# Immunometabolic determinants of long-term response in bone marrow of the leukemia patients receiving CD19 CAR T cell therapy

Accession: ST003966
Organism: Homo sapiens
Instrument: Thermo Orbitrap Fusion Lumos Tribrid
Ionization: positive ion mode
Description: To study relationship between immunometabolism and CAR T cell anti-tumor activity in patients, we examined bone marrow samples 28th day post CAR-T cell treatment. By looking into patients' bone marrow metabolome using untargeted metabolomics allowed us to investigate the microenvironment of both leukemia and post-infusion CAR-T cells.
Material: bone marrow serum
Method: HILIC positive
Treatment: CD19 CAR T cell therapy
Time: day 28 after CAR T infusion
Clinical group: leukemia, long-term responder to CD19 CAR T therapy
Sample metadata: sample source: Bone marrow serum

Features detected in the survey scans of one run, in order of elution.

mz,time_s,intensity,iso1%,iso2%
318.2243,531,1.7e5,-,-
74.0964,531,1.0e6,-,-
122.0812,531,4.3e5,-,-
241.0234,531,2.9e5,-,-
140.0019,532,1.4e6,-,-
159.1492,532,3.1e5,-,-
236.9983,532,2.4e5,-,-
338.1348,532,2.2e5,-,-
257.1246,532,1.7e5,-,-
139.9879,533,5.9e5,-,-
163.0713,533,2.9e5,-,-
239.0139,533,6.7e5,-,-
177.0247,534,6.0e5,-,-
175.0534,534,2.0e5,-,-
171.0957,534,1.2e6,-,-
124.0869,534,1.1e6,7,-
248.1130,534,7.5e5,-,-
76.0393,534,4.6e5,-,-
180.0867,534,4.5e5,-,-
274.1764,534,2.8e5,-,-
153.0659,534,2.7e5,-,-
282.2265,535,1.5e6,8,-
95.0603,535,7.0e5,8,-
108.0555,535,4.1e5,-,-
246.1087,535,2.1e5,-,-
83.0603,536,1.4e6,-,-
125.0709,536,5.2e5,-,-
287.2443,536,5.0e5,-,-
286.0334,536,3.5e5,-,-
252.9931,536,1.7e5,-,-
261.1445,536,1.6e5,-,-
274.1874,537,1.9e6,12,-
126.1364,537,1.3e6,-,-
81.0447,537,6.5e5,-,-
116.0705,537,4.6e5,-,-
259.1402,537,3.3e5,-,-
369.0756,537,2.4e5,-,-
171.0893,537,1.8e5,-,-
96.0681,537,1.8e5,-,-
122.0713,537,1.6e5,-,-
83.0603,537,1.8e6,6,-
361.0594,537,1.3e6,-,-
359.0496,537,1.1e6,9,36
381.0314,537,8.4e5,-,-
95.0603,537,8.3e5,-,-
125.1073,537,7.0e5,-,-
333.0607,537,6.9e5,-,-
93.0447,537,6.8e5,-,-
339.0774,537,6.6e5,-,-
383.0413,537,5.8e5,-,-
214.0062,537,5.2e5,-,-
351.0333,537,4.4e5,-,-
175.0714,537,4.3e5,-,-
373.0151,537,4.0e5,-,-
97.0760,537,3.7e5,-,-
383.0270,537,3.0e5,-,-
109.0760,537,2.8e5,-,-
227.0339,537,2.7e5,-,-
82.0525,537,2.7e5,-,-
355.0425,537,2.6e5,-,-
129.0658,537,2.4e5,-,-
169.0583,537,2.2e5,-,-
112.0586,537,2.0e5,-,-
85.0284,537,1.8e5,-,-
126.1026,537,1.8e5,-,-
264.0014,537,1.7e5,-,-
157.0737,538,6.9e5,7,-
80.0494,538,2.1e5,-,-
260.1242,538,1.9e5,-,-
172.1080,538,1.8e5,-,-
116.0705,539,4.7e5,7,-
125.0709,539,3.9e5,-,-
418.1931,540,1.6e6,18,-
140.0019,540,1.3e6,7,-
440.1749,540,1.2e6,19,-
162.0760,540,1.1e6,-,-
238.0921,540,4.0e5,-,-
144.0655,540,2.5e5,-,-
158.1286,540,4.9e5,-,-
204.1474,540,3.0e5,-,-
225.1324,540,2.9e5,-,-
200.0406,541,1.2e6,8,-
293.9997,541,8.9e5,8,41
104.9922,541,1.0e6,-,-
74.0964,541,8.9e5,-,-
367.0658,541,4.6e5,12,48
389.0480,541,3.4e5,15,36
262.9816,541,1.9e5,-,-
219.0976,542,1.6e6,-,-
176.0666,542,6.5e5,-,-
241.0796,542,3.6e5,-,-
276.0106,542,3.0e5,-,-
216.1456,542,2.1e5,-,-
263.0616,542,1.8e5,-,-
140.0019,543,1.4e6,-,-
260.1971,543,4.7e5,-,-
331.2091,543,3.0e5,-,-
192.0743,543,1.7e5,-,-
130.0499,543,1.0e6,-,-
111.0746,543,6.4e5,-,-
81.0447,543,6.4e5,-,-
156.0825,543,6.1e5,-,-
118.0862,543,6.0e5,-,-
355.0114,544,1.5e6,13,46
108.0556,544,1.3e6,6,-
126.1364,544,1.2e6,-,-
178.0087,544,1.0e6,-,-
345.0340,544,4.3e5,-,-
359.0073,544,4.3e5,-,-
367.0159,544,3.8e5,-,-
201.0870,544,3.1e5,-,-
88.0393,544,3.0e5,-,-
376.9933,544,2.8e5,28,49
297.9678,544,2.5e5,-,-
116.0342,544,2.3e5,-,-
347.0294,544,2.0e5,-,-
249.9857,544,1.8e5,-,-
333.0284,544,1.8e5,-,-
247.1038,544,1.6e5,-,-
188.1757,544,1.8e6,11,-
346.0094,544,7.4e5,13,-
156.0844,544,4.1e5,-,-
171.1492,544,3.8e5,-,-
139.9879,545,6.6e5,-,-
118.0862,545,5.4e5,-,-
130.0861,545,4.9e5,-,-
252.0197,545,2.6e5,-,-
309.9735,545,2.2e5,-,-
343.1612,545,1.8e5,-,-
186.2218,545,1.7e5,-,-
210.1213,546,1.2e6,8,-
249.1082,546,9.9e5,-,-
84.0807,546,9.5e5,-,-
350.0155,546,4.4e5,-,-
170.1288,546,4.1e5,-,-
171.1128,546,2.3e5,-,-
271.0901,546,2.2e5,-,-
232.1033,546,1.8e5,-,-
603.7908,546,1.4e6,66,-
140.1182,546,2.8e5,-,-
156.0711,546,1.6e5,-,-
341.2662,546,1.6e5,-,-
80.1310,547,7.6e5,-,-
178.2896,547,3.5e5,-,-
260.1606,547,4.4e5,-,-
156.0865,547,2.2e5,-,-
180.0877,547,1.8e5,-,-
156.1131,548,7.1e5,7,-
157.0971,548,4.1e5,-,-
142.9481,548,2.6e5,-,-
139.0866,548,2.3e5,-,-
410.2123,548,1.7e5,-,-
357.2496,548,1.2e6,16,-
116.0706,548,7.7e5,9,-
196.1057,548,7.5e5,-,-
124.0869,548,5.3e5,10,-
243.1089,548,2.3e5,-,-
250.1779,548,2.2e5,-,-
266.1729,548,2.2e5,-,-
274.0921,548,1.8e5,-,-
246.1813,549,9.3e5,10,-
80.1310,549,8.2e5,-,-
249.0459,549,6.0e5,-,-
129.1023,549,5.0e5,-,-
527.1577,549,4.6e5,21,-
522.2024,549,2.4e5,21,-
268.1028,549,2.2e5,-,-
327.0793,549,1.9e5,-,-
266.1387,549,1.9e5,-,-
98.0964,550,4.7e5,-,-
226.1803,550,1.9e5,-,-
191.0663,551,1.7e6,-,-
213.0483,551,1.8e5,-,-
147.0765,551,8.2e5,-,-
320.0830,551,6.7e5,-,-
305.1458,551,3.8e5,-,-
126.1365,552,1.3e6,-,-
116.0705,552,5.8e5,-,-
125.1073,552,3.9e5,-,-
253.0796,552,1.9e5,-,-
235.0927,553,1.7e6,-,-
217.0820,553,6.6e5,-,-
339.0791,553,5.3e5,-,-
445.2519,553,3.0e5,-,-
257.0746,553,2.7e5,-,-
156.0854,553,1.6e5,-,-
144.1132,553,2.5e5,-,-
294.1338,553,2.1e5,-,-
319.1250,554,1.8e6,-,-
341.1068,554,1.2e6,-,-
108.0556,554,5.9e5,-,-
733.3310,554,5.7e5,34,-
118.0862,554,4.1e5,-,-
233.1498,554,3.0e5,-,-
335.0740,554,2.9e5,-,-
288.2535,554,2.4e5,-,-
228.0198,554,2.1e5,-,-
156.0839,554,2.1e5,-,-
246.1449,554,1.5e6,11,-
140.0019,554,1.4e6,-,-
317.1821,554,1.2e6,-,-
262.1034,554,7.3e5,8,-
284.0854,554,2.5e5,-,-
219.1341,554,2.4e5,-,-
221.0769,555,1.2e6,-,-
304.0398,555,4.1e5,-,-
247.1402,555,2.7e5,-,-
191.1390,556,8.9e5,-,-
219.0829,556,5.1e5,-,-
386.1079,556,3.6e5,-,-
70.0648,556,2.0e5,-,-
311.0452,556,1.6e5,-,-
158.0924,556,1.9e6,5,-
232.1293,556,6.3e5,-,-
303.1664,556,6.0e5,-,-
179.0903,556,4.2e5,-,-
114.1025,556,2.2e5,-,-
273.0871,556,1.9e5,-,-
157.1083,556,1.9e5,-,-
111.0553,557,1.4e6,-,-
447.1981,557,4.3e5,-,-
72.0807,557,3.4e5,-,-
295.0683,557,3.2e5,-,-
178.2886,557,2.4e5,-,-
145.1084,557,2.3e5,-,-
148.1079,557,2.2e5,-,-
129.1023,557,1.8e6,6,29
574.2938,557,1.4e6,30,-
146.0926,557,3.9e5,-,-
112.0869,557,3.7e5,-,-
248.0878,557,3.2e5,-,-
289.1620,557,2.3e5,-,-
263.0536,557,2.0e5,-,-
99.0916,558,1.6e6,-,-
391.1857,558,1.5e6,-,-
489.1528,558,1.2e6,16,-
169.0947,558,1.0e6,-,-
267.0622,558,6.6e5,-,-
118.0862,558,6.5e5,-,-
148.1098,558,5.0e5,-,-
293.2184,558,3.5e5,-,-
112.0756,558,3.0e5,-,-
225.1234,558,1.9e5,-,-
517.1586,558,1.6e5,-,-
85.0647,558,6.4e5,-,-
191.0662,558,6.1e5,-,-
125.1073,558,5.1e5,-,-
106.0862,558,4.9e5,-,-
245.0805,558,3.9e5,-,-
285.1195,558,3.5e5,-,-
100.0757,558,3.2e5,-,-
174.0875,558,3.0e5,-,-
365.0294,558,2.5e5,-,-
128.0706,558,2.4e5,-,-
218.9748,558,2.0e5,-,-
82.0651,558,1.6e5,-,-
70.0651,559,8.3e5,-,-
133.0277,559,5.2e5,-,-
242.6420,559,2.5e5,-,-
309.9641,559,1.6e5,-,-
377.1695,560,5.6e5,-,-
475.1372,560,3.8e5,-,-
363.1544,560,3.4e5,-,-
253.0467,560,2.3e5,-,-
277.1031,560,1.7e5,-,-
279.2028,560,4.1e5,-,-
147.1196,560,4.0e5,-,-
497.1193,560,1.9e5,-,-
205.1547,561,7.1e5,10,-
97.0760,561,4.9e5,-,-
265.1872,561,3.8e5,-,-
335.1225,561,2.2e5,-,-
204.1342,561,2.2e5,-,-
147.1219,561,1.8e5,-,-
399.1518,561,1.7e5,-,-
271.1038,561,4.7e5,-,-
197.1009,561,4.4e5,-,-
85.0760,561,4.4e5,-,-
191.0767,561,4.1e5,-,-
108.0556,561,3.0e5,-,-
334.1247,561,2.6e5,-,-
358.1022,561,2.3e5,-,-
98.0600,561,1.6e5,-,-
289.0443,561,1.6e5,-,-
111.0553,562,1.1e6,-,-
155.0792,562,5.6e5,-,-
320.1090,562,3.1e5,-,-
255.0469,562,2.9e5,-,-
344.0865,562,2.1e5,-,-
84.0832,562,1.8e5,-,-
164.9205,562,1.7e5,-,-
275.0285,562,1.6e5,-,-
177.0610,563,4.3e5,-,-
116.0730,563,3.9e5,-,-
342.0908,563,2.0e5,-,-
231.0654,563,1.9e5,-,-
249.0381,563,1.6e5,-,-
326.1438,563,2.1e5,-,-
178.0587,564,8.0e5,8,-
298.1376,564,7.6e5,-,-
139.9879,564,6.2e5,-,-
355.0741,564,6.1e5,-,-
88.0757,564,3.1e5,-,-
249.0720,564,2.2e5,-,-
184.0734,564,1.6e5,-,-
290.1462,564,4.6e5,-,-
200.0406,564,2.5e5,-,-
377.0561,564,2.4e5,-,-
326.1824,564,1.7e5,-,-
232.1406,565,1.4e6,9,-
262.1399,565,9.1e5,12,-
362.1308,565,6.6e5,-,-
118.0862,565,5.4e5,-,-
384.1128,565,3.5e5,-,-
284.1219,565,3.0e5,-,-
156.0826,565,2.3e5,-,-
342.0165,566,6.5e5,-,-
275.1715,566,3.9e5,-,-
312.1664,566,1.7e5,-,-
106.0862,567,5.6e5,-,-
124.0869,567,4.7e5,-,-
156.0840,567,1.8e5,-,-
163.1077,567,3.0e5,-,-
284.9952,568,1.1e6,-,-
118.0862,568,4.9e5,-,-
102.0913,568,5.5e5,-,-
83.0604,569,8.5e5,-,-
306.9771,569,2.9e5,-,-
186.0986,569,2.8e5,-,-
392.0557,570,8.9e5,12,8
414.0378,570,1.8e5,-,-
427.0953,571,1.0e6,16,-
139.9879,571,7.0e5,-,-
118.0862,571,5.7e5,-,-
449.0772,571,3.2e5,-,-
74.0964,572,7.3e5,6,-
125.1073,572,6.6e5,-,-
200.0407,573,2.3e5,-,-
104.9923,574,8.0e5,-,-
309.1660,574,5.2e5,10,-
250.1779,575,1.6e5,-,-
142.9481,576,3.7e5,-,-
280.9544,576,2.6e5,-,-
180.9785,577,4.5e5,-,-
186.9953,577,2.6e5,-,-
262.9817,577,2.4e5,-,-
122.0811,577,3.4e5,-,-
241.0241,577,2.8e5,-,-
198.9512,577,2.0e5,-,-
173.0785,578,9.7e5,-,-
125.1073,578,6.9e5,-,-
325.1608,578,4.3e5,12,-
122.0812,579,3.2e5,-,-
236.9983,579,1.9e5,-,-
110.0713,582,1.3e6,-,-
487.2134,584,2.6e5,-,-
126.1365,585,1.2e6,-,-
118.0862,585,3.7e5,-,-
125.1073,586,4.7e5,-,-
123.0403,588,8.4e5,6,-
279.0501,588,3.9e5,19,18
410.0461,588,2.9e5,40,-
326.0572,588,2.6e5,32,-
325.0109,588,2.0e5,-,-
82.0137,588,1.7e5,-,-
322.0026,588,1.7e5,-,-
386.0327,588,1.6e5,-,-
202.0560,589,1.8e6,6,9
143.0357,589,1.3e6,10,6
408.0479,589,6.7e5,-,-
369.0340,589,5.9e5,-,-
244.0319,589,5.0e5,29,27
345.0175,589,4.2e5,-,-
225.0090,589,3.9e5,-,-
226.0212,589,3.3e5,-,-
409.0493,589,3.2e5,-,-
385.0317,589,2.9e5,-,-
225.0722,589,1.8e5,-,-
470.0194,589,1.8e5,-,-
467.0220,589,1.8e5,-,-
265.0520,589,1.6e5,-,-
82.9973,589,1.5e5,-,-
368.0328,589,1.3e6,-,-
123.0403,589,9.9e5,5,16
138.0274,589,8.7e5,14,18
325.0233,589,7.3e5,36,-
160.0455,589,5.8e5,14,18
222.0014,589,5.6e5,15,-
370.0307,589,5.3e5,41,15
449.0243,589,3.6e5,46,-
327.0070,589,3.5e5,-,-
348.0391,589,3.4e5,-,-
206.0274,589,3.2e5,-,-
367.0209,589,3.1e5,-,-
469.0183,589,3.1e5,-,-
471.0165,589,2.4e5,-,-
308.0246,589,2.3e5,35,-
303.0526,589,2.0e5,-,-
346.0186,589,1.9e5,-,-
307.0128,590,1.6e6,32,26
